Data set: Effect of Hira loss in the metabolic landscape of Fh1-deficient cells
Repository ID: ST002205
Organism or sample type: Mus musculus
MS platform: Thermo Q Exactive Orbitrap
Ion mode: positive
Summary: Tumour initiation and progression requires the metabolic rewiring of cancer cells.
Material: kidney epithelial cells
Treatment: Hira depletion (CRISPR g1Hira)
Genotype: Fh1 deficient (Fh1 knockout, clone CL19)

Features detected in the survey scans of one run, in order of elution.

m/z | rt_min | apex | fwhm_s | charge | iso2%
288.203 | 5.84 | 3.3e5 | 21 | - | -
185.128 | 5.84 | 2.8e5 | 11 | - | -
685.202 | 5.84 | 2.8e5 | 60 | - | -
289.139 | 5.84 | 2.5e5 | 27 | - | -
316.161 | 5.84 | 2.4e5 | 7 | - | -
116.064 | 5.86 | 5.5e5 | 22 | - | -
405.199 | 5.86 | 4.5e5 | 19 | - | -
236.073 | 5.86 | 2.7e5 | 26 | - | -
275.258 | 5.86 | 2.6e5 | 44 | - | -
374.062 | 5.86 | 2.4e5 | 12 | - | -
250.988 | 5.86 | 2.3e5 | 13 | - | -
212.127 | 5.86 | 2.2e5 | 9 | - | -
126.103 | 5.88 | 2.8e5 | 29 | - | -
101.060 | 5.88 | 2.5e5 | 16 | - | -
686.199 | 5.88 | 2.3e5 | 22 | - | -
79.021 | 5.90 | 2.2e6 | 19 | - | -
109.076 | 5.92 | 3.3e5 | 15 | - | -
251.000 | 5.94 | 1.2e6 | 287 | - | -
332.999 | 5.94 | 4.7e5 | 30 | - | -
656.251 | 5.94 | 4.7e5 | 30 | 1 | -
229.118 | 5.94 | 2.8e5 | 30 | - | -
282.119 | 5.98 | 1.4e6 | 19 | 1 | -
116.066 | 5.98 | 1.4e6 | 14 | - | -
205.143 | 5.98 | 3.4e5 | 155 | - | -
152.071 | 5.98 | 2.9e5 | 18 | - | -
308.196 | 6.00 | 2.2e5 | 27 | - | -
221.138 | 6.02 | 2.7e5 | 44 | - | -
231.133 | 6.04 | 7.6e5 | 32 | - | -
498.280 | 6.06 | 1.3e6 | 21 | 1 | -
151.087 | 6.06 | 2.6e5 | 11 | - | -
219.019 | 6.06 | 2.0e5 | 11 | - | -
156.102 | 6.08 | 1.1e6 | 20 | - | -
355.186 | 6.08 | 4.2e5 | 23 | - | -
71.069 | 6.08 | 3.6e5 | 15 | - | -
612.182 | 6.08 | 2.7e5 | 32 | - | -
265.166 | 6.08 | 2.3e5 | 18 | - | -
443.074 | 6.08 | 2.3e5 | 8 | - | -
203.139 | 6.08 | 2.2e5 | 8 | - | -
354.202 | 6.10 | 2.9e5 | 15 | - | -
329.154 | 6.12 | 6.4e5 | 29 | 1 | -
